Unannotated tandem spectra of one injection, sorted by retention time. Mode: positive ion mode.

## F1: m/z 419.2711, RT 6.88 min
>50%: 112.0543 / 132.1022 / 147.0473 / 253.1336 / 326.2951 / 333.1692 / 335.0028 / 347.1843 / 351.1974 / 382.3870 / 416.3721 / 417.2579 / 417.3763. 15-50%: 104.9360 / 204.9848 / 263.1650.

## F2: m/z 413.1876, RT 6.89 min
>50%: 106.9889 / 114.9615 / 137.0594 / 142.9300 / 152.0932 / 261.2184 / 310.1170 / 311.2993 / 370.9110 / 371.1602 / 397.2882 / 411.2745. 15-50%: 261.9814 / 357.2209. 4-15%: 261.0817.

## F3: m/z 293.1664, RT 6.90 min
>50%: 121.1021 / 141.1273 / 158.9635 / 181.0470 / 222.0744 / 232.9869 / 277.2223 / 291.2001. 15-50%: 172.1342 / 223.1286 / 233.1176 / 268.9243.

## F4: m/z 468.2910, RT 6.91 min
>50%: 468.2950. 15-50%: 169.1857 / 189.0472 / 201.1390 / 255.2376 / 282.1486 / 332.9297 / 351.8582 / 354.8925 / 384.2336 / 422.3394 / 430.4110 / 444.1958 / 449.3199 / 460.7829 / 460.8859 / 466.0234 / 466.1394 / 466.3171. 4-15%: 247.0683 / 297.2360 / 335.1888 / 343.9914 / 353.1474 / 356.9991 / 382.8466 / 393.7575 / 407.8630 / 410.1937 / 424.0877 / 425.1295 / 425.2033 / 428.2253 / 452.2653 / 466.4316 / 466.5606.

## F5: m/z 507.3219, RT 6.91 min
>50%: 507.3243. 15-50%: 179.0520 / 226.9474 / 269.1005 / 279.2242 / 288.9153 / 291.1152 / 323.2500 / 355.2713 / 362.7307 / 419.1794 / 428.9217 / 432.3995 / 432.7762 / 436.6979 / 437.6666 / 437.9133 / 438.0466 / 443.1561 / 457.2993 / 468.7816 / 469.3118 / 475.3134 / 505.3259. 4-15%: 470.8913.

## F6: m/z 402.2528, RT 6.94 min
>50%: 382.4221 / 402.2569. 15-50%: 135.0535 / 230.0975 / 283.2630 / 291.1932 / 292.1518 / 293.1665 / 329.1417 / 337.3348 / 355.2112 / 363.2425 / 399.1988 / 399.2267 / 399.3102 / 399.7682 / 400.4166.

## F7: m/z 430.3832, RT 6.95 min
>50%: 430.3882. 15-50%: 311.2953. 4-15%: 312.2969. <4%: 107.0547 / 109.0678 / 181.9182 / 199.9127 / 286.9797 / 298.2702 / 357.8002 / 419.9208 / 428.3745.

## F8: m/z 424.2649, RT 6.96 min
>50%: 424.2624. 15-50%: 161.0985 / 203.1082 / 280.1925 / 315.2198 / 324.3221 / 329.2461 / 335.1483 / 340.1624 / 354.1650 / 375.9106 / 384.1479 / 385.1755 / 385.3387 / 386.1830 / 413.2827 / 422.3366. 4-15%: 228.0579 / 288.9251 / 343.1682 / 354.8883 / 378.6981 / 422.1302.

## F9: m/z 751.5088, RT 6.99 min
>50%: 749.3917 / 751.5090. 15-50%: 133.0875 / 149.0524 / 226.9500 / 229.8920 / 351.9435 / 355.8901 / 365.1298 / 414.2219 / 418.0507 / 433.3099 / 435.1514 / 485.2119 / 496.7933 / 553.2277 / 564.2082 / 565.3718 / 588.3212 / 618.8217 / 619.4655 / 654.8617 / 674.8972 / 683.2686 / 685.6013 / 712.3369 / 730.8572 / 731.4084 / 733.0541 / 733.1566 / 735.4166 / 747.4859 / 748.0900 / 748.9722 / 749.4298 / 749.9149.

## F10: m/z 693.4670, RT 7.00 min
>50%: 189.1182 / 200.9582 / 231.1553 / 232.8864 / 241.1349 / 254.9385 / 262.1971 / 336.9252 / 338.1246 / 350.8969 / 463.7784 / 469.3243 / 498.9030 / 551.8665 / 661.3978 / 670.0303 / 670.3651 / 671.0560 / 684.4035 / 690.0333 / 691.4122. 15-50%: 218.9207 / 289.1350 / 337.0924 / 428.2084 / 428.8759 / 495.3129 / 542.3282 / 561.3989 / 569.2404 / 581.0015 / 582.4032 / 666.3414 / 676.4858 / 684.3514.

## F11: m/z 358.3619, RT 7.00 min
>50%: 119.0866 / 163.0801 / 288.9286 / 313.1807 / 315.1493 / 321.2452 / 340.3479 / 356.0705 / 356.2583 / 356.2921. 15-50%: 355.2897.

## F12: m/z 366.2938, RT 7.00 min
>50%: 105.0358 / 255.0879 / 274.0926 / 280.9994 / 300.8980 / 323.1602 / 325.2495 / 364.7650 / 366.2924. 15-50%: 175.1660 / 212.1301 / 273.2201 / 303.1810 / 318.3124 / 321.0384 / 326.6761 / 363.1891 / 363.9178. 4-15%: 341.9084.

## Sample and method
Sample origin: Homo sapiens
MS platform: maXis
Study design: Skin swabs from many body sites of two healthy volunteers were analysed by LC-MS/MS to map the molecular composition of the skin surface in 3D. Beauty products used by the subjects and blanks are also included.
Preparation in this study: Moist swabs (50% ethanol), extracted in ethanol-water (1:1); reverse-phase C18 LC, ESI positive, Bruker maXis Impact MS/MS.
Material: skin swab
Title: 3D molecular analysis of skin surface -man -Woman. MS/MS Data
